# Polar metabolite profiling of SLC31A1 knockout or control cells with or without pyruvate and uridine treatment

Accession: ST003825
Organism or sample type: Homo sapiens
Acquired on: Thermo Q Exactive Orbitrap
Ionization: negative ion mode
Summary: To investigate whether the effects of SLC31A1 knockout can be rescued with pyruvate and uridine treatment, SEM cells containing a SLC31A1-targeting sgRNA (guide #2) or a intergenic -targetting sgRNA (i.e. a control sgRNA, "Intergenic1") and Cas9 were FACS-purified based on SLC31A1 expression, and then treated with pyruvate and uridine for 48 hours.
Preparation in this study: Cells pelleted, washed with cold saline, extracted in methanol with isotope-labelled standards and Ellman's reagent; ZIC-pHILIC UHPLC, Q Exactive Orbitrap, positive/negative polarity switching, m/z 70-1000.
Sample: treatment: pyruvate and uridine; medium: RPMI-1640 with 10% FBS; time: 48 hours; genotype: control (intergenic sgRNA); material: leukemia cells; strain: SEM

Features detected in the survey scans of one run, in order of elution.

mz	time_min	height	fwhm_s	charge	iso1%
394.052	9.25	1.6e5	7	-	-
497.077	9.25	1.5e5	9	-	-
505.063	9.25	1.5e5	21	-	-
262.018	9.25	1.3e5	4	-	-
437.021	9.25	1.1e5	41	-	-
575.109	9.25	1.1e5	21	-	-
257.030	9.25	1.1e5	4	-	-
410.028	9.25	8.5e4	12	-	-
279.036	9.25	8.2e4	4	-	-
331.031	9.27	2.5e5	13	1	10
76.970	9.28	6.8e5	133	-	-
335.043	9.28	6.4e5	4	-	-
249.062	9.28	5.9e5	5	-	-
221.030	9.28	4.2e5	7	-	-
319.049	9.28	3.0e5	7	-	-
381.048	9.28	1.8e5	6	-	-
136.994	9.28	1.4e5	6	-	-
327.033	9.28	1.4e5	9	-	-
193.035	9.28	1.4e5	6	-	-
481.084	9.28	1.4e5	21	-	-
263.089	9.28	1.2e5	4	-	-
506.087	9.28	1.2e5	6	-	-
465.070	9.28	1.1e5	4	-	-
419.065	9.28	1.1e5	4	-	-
427.109	9.28	9.2e4	18	-	-
521.116	9.28	7.7e4	3	-	-
406.071	9.28	7.7e4	21	-	-
467.106	9.30	2.1e5	19	-	-
265.020	9.30	1.9e5	8	-	-
319.078	9.30	1.9e5	12	-	-
233.030	9.30	1.7e5	4	-	-
337.078	9.30	1.6e5	8	-	-
112.004	9.30	1.3e5	7	-	-
325.067	9.30	1.1e5	6	-	-
229.959	9.30	1.1e5	4	-	-
277.144	9.30	1.0e5	9	-	-
397.099	9.30	1.0e5	6	-	-
362.993	9.30	1.0e5	4	-	-
262.056	9.30	9.1e4	6	-	-
261.025	9.30	8.7e4	4	-	-
618.102	9.30	8.1e4	4	-	-
384.079	9.30	7.6e4	4	-	-
583.117	9.30	7.5e4	4	-	-
515.089	9.32	1.6e5	9	-	-
174.964	9.32	1.6e6	10	-	-
410.103	9.32	7.6e5	36	-	-
187.025	9.32	4.0e5	24	-	-
175.043	9.32	3.8e5	16	-	-
251.041	9.32	3.4e5	24	-	-
427.958	9.32	3.3e5	16	-	-
349.042	9.32	2.9e5	13	-	-
376.041	9.32	2.8e5	37	-	-
130.015	9.32	2.8e5	28	-	-
392.052	9.32	2.7e5	3	-	-
203.020	9.32	2.1e5	10	-	-
345.083	9.32	1.9e5	12	-	-
123.009	9.32	1.8e5	9	-	-
289.056	9.32	1.8e5	12	-	-
226.036	9.32	1.3e5	4	-	-
451.091	9.32	1.2e5	10	-	-
322.078	9.32	1.0e5	10	-	-
459.059	9.32	9.5e4	4	-	-
237.092	9.32	9.5e4	4	-	-
348.046	9.32	7.8e4	4	-	-
316.036	9.32	7.2e4	4	-	-
297.025	9.32	7.0e4	6	-	-
104.035	9.35	8.0e5	12	-	-
74.025	9.35	6.4e5	21	-	-
363.057	9.35	3.6e5	13	-	-
148.994	9.35	2.5e5	159	-	-
278.999	9.35	2.2e5	17	-	-
366.068	9.35	2.1e5	30	-	-
175.315	9.35	2.0e5	7	-	-
451.073	9.35	1.9e5	8	-	-
185.987	9.35	1.7e5	10	-	-
387.067	9.35	1.7e5	27	-	-
102.020	9.35	1.6e5	34	-	-
535.027	9.35	1.6e5	20	-	-
174.013	9.35	1.3e5	16	-	-
322.981	9.35	1.1e5	7	-	-
427.074	9.35	1.1e5	9	-	-
355.052	9.35	9.7e4	7	-	-
337.089	9.35	9.5e4	3	-	-
402.049	9.35	8.9e4	4	-	-
493.064	9.35	8.4e4	4	-	-
365.073	9.35	7.7e4	4	-	-
407.045	9.35	7.1e4	6	-	-
336.066	9.37	2.9e5	12	-	-
102.056	9.37	7.6e5	13	-	-
227.961	9.37	2.7e5	21	-	-
160.025	9.37	2.5e5	19	-	-
96.977	9.37	2.3e5	18	-	-
147.043	9.37	2.3e5	10	-	-
168.028	9.37	2.2e5	10	-	-
200.998	9.37	1.8e5	79	-	-
143.108	9.37	1.5e5	36	-	-
454.092	9.37	1.3e5	9	-	-
125.002	9.37	1.3e5	7	-	-
382.987	9.37	9.4e4	4	-	-
253.057	9.37	8.4e4	7	-	-
152.060	9.40	1.0e6	10	-	-
229.036	9.40	2.4e5	15	-	-
93.035	9.40	2.2e5	36	-	-
96.009	9.40	1.8e5	72	-	-
233.030	9.40	1.8e5	6	-	-
273.025	9.40	1.8e5	11	-	-
155.035	9.40	1.3e5	6	-	-
350.074	9.40	1.2e5	9	-	-
317.033	9.40	1.2e5	25	-	-
290.991	9.40	9.0e4	22	-	-
227.202	9.40	8.9e4	4	-	-
369.003	9.40	8.9e4	10	-	-
563.109	9.40	8.9e4	7	-	-
537.109	9.40	8.4e4	10	-	-
296.071	9.40	7.9e4	4	-	-
218.031	9.42	9.2e5	52	-	-
183.971	9.42	2.7e5	13	-	-
171.030	9.42	2.5e5	27	-	-
401.016	9.42	2.4e5	14	-	-
344.061	9.42	2.2e5	10	-	-
279.061	9.42	1.8e5	24	-	-
123.056	9.42	1.7e5	31	-	-
390.081	9.42	1.6e5	10	-	-
113.035	9.42	1.4e5	13	-	-
120.999	9.42	1.3e5	19	-	-
360.026	9.42	1.3e5	4	-	-
433.062	9.42	1.2e5	10	-	-
171.139	9.42	1.2e5	22	-	-
95.014	9.42	1.2e5	15	-	-
382.965	9.42	1.0e5	16	-	-
348.046	9.42	9.1e4	3	-	-
150.002	9.42	8.9e4	6	-	-
142.051	9.42	8.5e4	19	-	-
433.084	9.44	1.0e5	13	-	-
214.049	9.45	1.2e6	12	-	-
121.030	9.45	5.2e5	337	-	-
130.051	9.45	4.2e5	10	-	-
381.981	9.45	4.1e5	39	-	-
309.046	9.45	2.9e5	33	1	21
361.022	9.45	2.9e5	26	-	-
201.982	9.45	2.2e5	58	-	-
149.046	9.45	2.1e5	33	-	-
159.030	9.45	1.7e5	30	-	-
428.952	9.45	1.6e5	15	1	10
151.051	9.45	1.3e5	30	-	-
294.084	9.45	1.2e5	9	-	-
279.072	9.45	1.1e5	16	-	-
280.983	9.45	8.2e4	6	-	-
261.025	9.45	7.5e4	4	-	-
465.091	9.45	7.5e4	6	1	31
534.123	9.47	5.2e5	9	1	21
122.025	9.47	3.6e5	160	-	-
98.025	9.47	2.7e5	98	-	-
261.073	9.47	2.4e5	12	-	-
358.091	9.47	2.3e5	8	-	-
197.977	9.47	1.6e5	7	-	-
152.035	9.47	1.2e5	15	-	-
367.089	9.47	1.2e5	48	-	-
145.051	9.47	1.1e5	15	-	-
116.983	9.47	9.4e4	9	-	-
690.174	9.47	8.9e4	4	-	-
394.052	9.47	8.8e4	7	-	-
232.046	9.47	8.0e4	7	-	-
256.046	9.47	7.8e4	7	-	-
505.143	9.47	7.4e4	7	-	-
78.959	9.50	5.8e5	6	-	-
193.008	9.50	2.4e5	141	-	-
153.989	9.50	1.8e5	7	-	-
245.063	9.50	1.8e5	12	-	-
154.003	9.50	1.6e5	6	-	-
229.959	9.50	1.3e5	9	-	-
276.072	9.50	1.3e5	21	-	-
125.995	9.50	1.2e5	15	-	-
154.047	9.50	9.1e4	13	-	-
171.103	9.50	8.5e4	15	-	-
458.903	9.50	7.4e4	6	-	-
550.117	9.52	6.6e5	9	1	19
205.035	9.52	3.8e5	13	-	-
154.028	9.52	3.1e5	10	-	-
114.020	9.52	2.1e5	22	-	-
329.112	9.52	2.0e5	9	-	-
200.986	9.52	1.5e5	25	-	-
733.187	9.52	1.1e5	6	-	-
345.047	9.52	1.0e5	6	-	-
329.052	9.52	9.6e4	4	-	-
115.076	9.52	8.3e4	7	-	-
409.010	9.52	7.2e4	16	-	-
338.074	9.52	7.0e4	15	-	-
168.043	9.55	1.2e6	13	-	-
71.014	9.55	5.5e5	6	-	-
122.985	9.55	4.6e5	13	-	-
218.036	9.55	4.0e5	9	-	-
174.966	9.55	2.7e5	6	-	-
95.962	9.55	2.7e5	12	-	-
136.040	9.55	2.5e5	91	-	-
152.012	9.55	2.5e5	12	-	-
242.080	9.55	2.3e5	10	-	-
477.069	9.55	2.1e5	39	-	-
154.002	9.55	1.9e5	12	-	-
118.051	9.55	1.8e5	15	-	-
